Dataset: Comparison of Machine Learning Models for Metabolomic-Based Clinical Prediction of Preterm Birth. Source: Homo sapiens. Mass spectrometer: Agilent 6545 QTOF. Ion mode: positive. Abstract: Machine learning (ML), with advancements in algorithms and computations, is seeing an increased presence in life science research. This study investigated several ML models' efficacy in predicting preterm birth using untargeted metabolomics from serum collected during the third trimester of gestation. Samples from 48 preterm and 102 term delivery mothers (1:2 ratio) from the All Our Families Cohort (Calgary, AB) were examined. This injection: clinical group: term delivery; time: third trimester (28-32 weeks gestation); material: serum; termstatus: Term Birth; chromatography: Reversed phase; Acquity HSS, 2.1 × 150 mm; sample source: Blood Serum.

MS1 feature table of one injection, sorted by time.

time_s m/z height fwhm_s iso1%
388 329.156 7.1e2 9 -
388 311.182 6.2e2 23 -
388 245.131 6.0e2 4 -
388 279.120 8.3e2 8 -
389 297.167 5.1e2 36 -
389 433.276 1.5e3 9 -
390 246.242 2.3e3 4 -
390 241.177 7.1e2 4 -
390 241.105 6.4e2 5 -
390 419.242 9.1e2 9 -
390 268.224 5.5e2 3 -
391 477.302 2.4e3 9 22
392 238.178 2.0e3 3 -
392 302.032 1.3e3 3 -
392 339.177 9.3e2 8 -
392 304.028 8.4e2 3 -
392 267.156 7.8e2 8 -
392 107.085 7.3e2 12 -
392 314.232 5.7e2 4 -
393 219.174 7.4e2 5 -
393 441.255 7.5e2 8 -
393 287.182 7.3e2 12 -
394 193.120 1.7e3 7 -
394 432.255 1.4e3 6 -
394 294.167 6.0e2 4 -
394 297.130 1.6e3 4 -
395 267.120 3.4e3 5 -
395 522.331 8.2e2 8 -
395 291.120 7.6e2 4 -
395 121.088 3.5e3 3 -
395 227.104 1.9e3 4 17
395 219.098 9.5e2 4 -
395 347.159 9.8e2 3 -
395 521.328 3.3e3 9 -
395 253.141 2.2e3 6 17
395 463.270 5.6e2 6 -
396 122.096 1.9e3 4 -
396 144.138 1.9e3 3 -
396 566.357 7.5e2 9 -
396 263.125 2.6e3 7 16
397 261.169 2.6e3 3 15
397 387.234 1.5e3 6 22
397 256.160 7.6e2 5 -
397 273.169 6.5e2 4 -
397 211.133 5.7e2 6 -
397 243.158 3.0e3 4 16
397 285.164 1.9e3 4 -
397 311.109 7.5e2 5 -
397 88.509 7.0e2 75 -
397 236.162 5.2e2 4 -
397 565.354 3.2e3 9 -
397 170.575 1.9e3 3 -
397 299.117 5.5e2 4 -
397 150.062 5.4e2 3 -
398 305.134 1.8e3 4 14
398 157.083 5.8e2 16 -
398 263.161 2.7e3 4 -
398 214.143 9.1e2 4 -
398 297.163 5.5e2 6 -
398 331.208 1.3e3 8 -
399 285.130 2.9e3 4 -
400 609.380 3.3e3 8 -
400 369.142 6.1e2 4 -
400 401.167 2.1e3 3 21
400 123.091 5.4e2 43 -
400 142.562 1.6e3 4 -
400 227.126 1.3e3 4 -
400 131.001 5.7e2 4 -
401 109.101 1.5e3 4 -
401 610.384 8.8e2 7 -
401 289.096 9.3e2 3 -
401 331.151 7.7e2 4 -
402 653.407 2.6e3 9 32
402 170.154 7.8e2 3 -
402 183.101 2.6e3 13 -
402 119.086 5.3e2 4 -
404 271.115 1.9e3 5 -
404 375.234 1.6e3 7 -
404 238.143 5.8e2 3 -
404 697.433 1.5e3 9 30
404 347.159 5.4e2 4 -
405 208.133 2.0e3 3 -
405 360.211 1.6e3 9 39
405 301.162 5.9e2 6 -
406 741.458 9.0e2 8 -
406 148.562 7.8e2 4 -
406 406.219 5.6e2 8 -
406 297.130 1.6e3 4 -
406 177.089 7.8e2 4 -
406 382.224 1.8e3 10 41
406 269.172 8.1e2 4 -
406 96.960 5.5e2 51 -
407 261.109 2.6e3 4 17
407 90.008 1.1e3 89 -
407 237.146 2.7e3 5 16
407 226.974 1.1e3 4 -
407 419.260 1.0e3 7 -
407 579.334 5.2e2 10 -
407 404.237 1.8e3 9 49
408 251.125 1.8e3 9 -
408 334.237 1.6e3 4 20
408 112.059 6.3e2 4 -
408 785.484 5.3e2 7 -
408 193.120 1.2e3 5 -
408 205.083 9.1e2 17 -
409 123.081 1.6e3 14 18
409 231.099 1.1e3 4 -
409 329.192 6.0e2 11 -
409 173.165 5.0e2 3 -
409 426.250 1.7e3 8 -
409 267.120 1.3e3 4 -
409 217.081 7.7e2 3 -
409 277.104 5.3e2 6 -
410 81.520 2.4e3 89 -
410 210.146 1.9e3 4 -
410 188.164 9.1e2 4 -
410 234.111 5.7e2 4 -
410 345.187 5.5e2 6 -
410 431.260 5.0e2 10 -
410 213.112 8.3e2 4 -
410 126.549 6.4e2 3 -
411 585.269 1.1e3 3 37
411 426.752 7.6e2 8 -
411 292.190 7.4e2 4 -
412 68.993 2.0e3 90 -
412 470.276 1.1e3 8 52
412 448.264 1.5e3 8 50
412 219.174 9.2e2 3 -
412 463.286 7.3e2 6 -
412 70.012 7.4e2 60 -
413 242.175 5.2e2 3 -
413 205.120 3.2e3 4 13
413 315.177 3.1e3 3 13
413 327.177 2.9e3 4 13
413 347.159 8.1e2 4 -
413 389.213 7.7e2 7 -
413 257.171 5.8e2 7 -
413 369.141 1.5e3 4 21
414 264.157 1.7e3 4 -
414 301.198 2.5e3 6 17
414 323.182 6.8e2 11 -
414 259.054 1.0e3 3 -
414 492.289 7.5e2 9 -
414 223.130 6.1e2 9 -
415 109.101 5.6e2 8 -
415 230.175 2.7e3 5 12
415 157.122 2.2e3 3 -
415 132.549 2.1e3 4 -
415 271.151 1.5e3 5 -
415 287.080 1.4e3 4 -
415 137.096 9.4e2 5 -
415 323.146 8.2e2 12 -
415 355.172 7.0e2 4 -
415 274.049 6.9e2 4 -
415 171.101 6.5e2 4 -
415 219.098 5.5e2 5 -
415 91.054 5.2e2 3 -
415 259.085 5.2e2 4 -
415 125.096 3.4e3 3 10
415 298.073 3.0e3 3 13
415 142.056 2.0e3 4 -
415 153.091 1.5e3 3 -
415 282.101 1.4e3 4 -
415 302.044 1.3e3 4 -
415 257.047 1.1e3 3 -
415 471.193 1.1e3 2 -
415 107.086 8.6e2 4 -
415 112.036 8.1e2 4 -
415 202.120 6.7e2 4 -
416 149.540 1.4e3 4 -
416 459.165 1.0e3 2 -
416 458.159 1.0e3 2 -
416 465.176 7.9e2 3 -
416 135.080 7.5e2 4 -
416 226.180 3.5e3 3 -
416 291.120 8.6e2 9 -
416 167.065 7.3e2 4 -
416 289.141 6.8e2 10 -
416 162.068 6.2e2 5 -
416 433.240 5.4e2 9 -
416 244.190 2.5e3 4 17
416 223.094 1.2e3 4 -
417 219.138 6.4e2 4 -
417 514.303 6.0e2 9 62
418 279.039 2.1e3 3 -
418 423.198 9.4e2 4 -
418 355.208 1.4e3 4 -
418 158.154 9.4e2 4 -
419 193.120 9.0e2 6 -
419 256.130 6.7e2 4 -
420 265.104 1.1e3 4 -
420 313.161 1.1e3 4 -
420 316.247 1.3e3 3 -
420 328.247 6.1e2 3 -
421 337.161 7.4e2 9 -
421 169.086 1.6e3 10 -
421 259.130 8.2e2 6 -
421 121.101 6.0e2 11 -
421 167.106 5.3e2 10 -
421 237.109 1.5e3 5 -
421 209.151 1.2e3 4 -
421 89.008 6.0e2 16 -
421 139.112 5.3e2 15 -
422 123.116 6.0e2 7 -
422 207.099 5.0e2 4 -
422 253.140 2.0e3 4 -
423 186.149 7.7e2 4 -
423 211.132 5.6e2 5 -
423 233.114 3.7e3 4 14
423 265.141 1.4e3 15 -
423 281.171 5.3e2 17 -
424 61.007 3.6e3 89 -
424 249.109 8.3e2 14 -
424 337.197 7.5e2 4 -
424 249.145 1.6e3 9 24
424 236.162 1.1e3 8 -
424 313.197 9.7e2 4 -
424 491.316 9.3e2 10 -
424 292.152 9.1e2 3 -
424 381.187 5.3e2 12 -
425 142.976 6.4e2 14 -
425 223.130 5.3e2 5 -
425 221.114 5.2e2 7 -
425 291.120 1.9e3 4 -
426 253.104 2.7e3 4 13
426 251.125 2.0e3 12 -
426 535.344 1.2e3 11 28
426 132.004 1.1e3 90 -
426 624.399 5.6e2 11 -
426 579.370 1.7e3 9 -
426 191.164 6.1e2 3 -
427 219.099 8.5e2 4 -
427 251.162 1.1e3 15 -
427 285.203 8.4e2 4 -
427 668.425 6.0e2 9 -
427 276.198 5.9e2 2 -
427 153.128 9.4e2 4 -
427 220.169 5.6e2 5 -
428 623.396 2.0e3 9 -
428 253.177 1.7e3 4 -
428 585.269 8.0e2 4 -
428 171.138 7.3e2 3 -
428 711.448 1.5e3 9 -
428 186.956 6.2e2 58 -
428 91.007 5.8e2 30 -
428 667.422 2.0e3 10 -
428 367.218 1.3e3 9 48
428 269.136 1.2e3 5 -
429 341.193 3.2e3 4 19
429 145.065 1.0e3 4 -
429 163.075 2.9e3 9 -
429 433.259 2.0e3 8 39
429 389.232 1.9e3 8 39
429 490.297 1.6e3 6 -
429 423.198 1.4e3 4 -
429 142.042 9.0e2 3 -
429 292.188 8.6e2 3 -
430 411.245 2.1e3 9 39
430 270.205 7.5e2 3 -
430 117.069 6.0e2 4 -
430 259.062 6.7e2 4 -
430 238.104 6.4e2 3 -
431 165.056 8.1e2 4 -
431 376.127 6.4e2 4 -
431 603.281 3.6e3 3 22
431 239.164 3.2e3 3 17
431 359.137 3.2e3 4 16
431 328.096 2.2e3 4 -
431 125.096 2.1e3 4 -
431 615.307 2.0e3 3 22
431 602.274 1.7e3 2 -
431 292.211 1.6e3 4 -
431 320.182 1.2e3 4 -
431 370.129 9.4e2 4 -
431 755.474 8.4e2 8 -
431 355.125 6.2e2 5 -
431 625.262 5.9e2 2 -
431 284.057 5.2e2 4 -
431 227.059 3.3e3 4 -
431 185.569 3.0e3 4 21
431 171.102 2.8e3 4 13
431 373.219 1.8e3 7 -
431 609.291 1.6e3 3 24
431 158.154 1.5e3 4 -
431 301.198 1.2e3 6 -
431 889.484 1.1e3 2 52
431 221.153 1.1e3 3 -
431 369.123 8.1e2 4 -
431 203.094 6.7e2 5 -
431 153.090 5.9e2 4 -
431 920.415 5.4e2 2 86
432 382.143 1.7e3 4 -
432 169.594 7.5e2 4 -
432 107.085 5.9e2 3 -
432 799.500 5.8e2 9 -
432 381.118 6.5e2 4 -
432 268.085 5.4e2 3 -
432 477.285 1.4e3 9 45
433 455.271 1.7e3 10 47
433 315.135 6.6e2 6 -
433 535.286 5.3e2 8 -
433 277.119 1.8e3 3 27
433 353.193 1.1e3 4 -
433 321.166 1.1e3 10 -
433 300.197 9.3e2 3 -
433 553.230 7.4e2 3 -
433 488.301 6.7e2 4 -
433 466.313 6.2e2 2 -
434 138.549 1.1e3 3 -
434 241.107 7.2e2 3 -
434 559.247 5.3e2 3 -
434 160.544 1.6e3 3 -
434 263.088 1.2e3 4 -
434 521.311 9.9e2 8 -
434 285.167 7.3e2 7 -
434 499.297 1.2e3 9 49
434 478.351 1.1e3 4 32
434 285.071 1.1e3 4 -
435 217.119 9.3e2 5 -
435 339.177 7.8e2 5 -
435 531.283 7.0e2 3 -
435 263.123 2.3e3 5 -
435 358.182 5.4e2 3 -
435 266.145 3.4e3 3 27
435 219.159 2.3e3 3 -
435 543.323 7.0e2 9 -
435 369.224 6.3e2 3 -
436 188.000 2.4e3 4 -
436 127.112 2.0e3 4 -
436 170.083 1.3e3 4 -
436 347.208 1.2e3 2 40
436 172.028 8.1e2 4 -
436 246.119 5.1e2 3 -
436 241.140 2.5e3 5 -
436 131.001 2.5e3 4 -
436 291.156 1.6e3 7 -
436 320.100 1.0e3 4 -
436 313.097 1.0e3 4 -
436 150.072 9.0e2 4 -
436 255.114 8.4e2 3 -
436 109.101 6.7e2 5 -
436 57.069 6.7e2 5 -
436 375.221 6.0e2 2 -
436 319.082 5.2e2 3 -
436 345.224 1.7e3 7 20
436 327.140 1.4e3 5 -
437 445.276 1.8e3 6 22
437 565.337 5.7e2 8 58
438 209.114 9.4e2 5 -
438 158.962 3.4e3 88 -
438 219.174 8.4e2 3 -
438 247.130 7.7e2 7 -
439 389.250 3.1e3 9 -
439 418.235 6.1e2 9 -
439 267.156 1.0e3 12 -
440 433.275 2.1e3 12 21
440 351.177 1.8e3 4 21
440 156.578 8.7e2 4 -
441 378.151 8.4e2 4 -
441 123.116 6.9e2 6 -
441 165.128 5.8e2 4 -
441 462.261 5.3e2 9 -
441 167.143 1.2e3 4 -
441 185.154 9.9e2 3 -
441 337.198 6.9e2 5 -
441 255.156 1.6e3 4 15
441 477.301 1.3e3 11 -
441 105.033 9.5e2 4 -
441 499.229 6.5e2 3 -
442 163.075 3.4e3 3 10
442 239.127 3.2e3 5 -
442 159.554 1.4e3 3 -
442 275.124 8.4e2 6 -
442 277.139 2.3e3 5 16
442 243.055 2.0e3 4 -
442 249.109 1.8e3 5 -
442 323.080 1.3e3 3 -
442 390.250 1.2e3 5 -
442 101.949 7.8e2 11 -
442 245.051 5.1e2 3 -
442 355.143 3.2e3 3 18
442 226.052 2.7e3 3 12
442 210.080 2.1e3 3 -
442 90.976 1.1e3 3 -
442 355.210 9.8e2 4 -
442 259.128 8.4e2 3 -
442 256.085 6.9e2 3 -
442 288.921 6.7e2 2 -
442 142.976 5.7e2 13 -
442 269.079 5.5e2 3 -
442 463.190 5.4e2 2 -
443 90.507 3.2e3 13 -
443 125.986 3.0e3 11 -
443 84.959 2.4e3 9 -
443 169.053 1.3e3 3 -
443 216.097 1.1e3 4 -
443 215.059 9.2e2 3 -
443 187.064 6.7e2 3 -
443 175.070 6.7e2 2 -
443 220.934 6.6e2 3 -
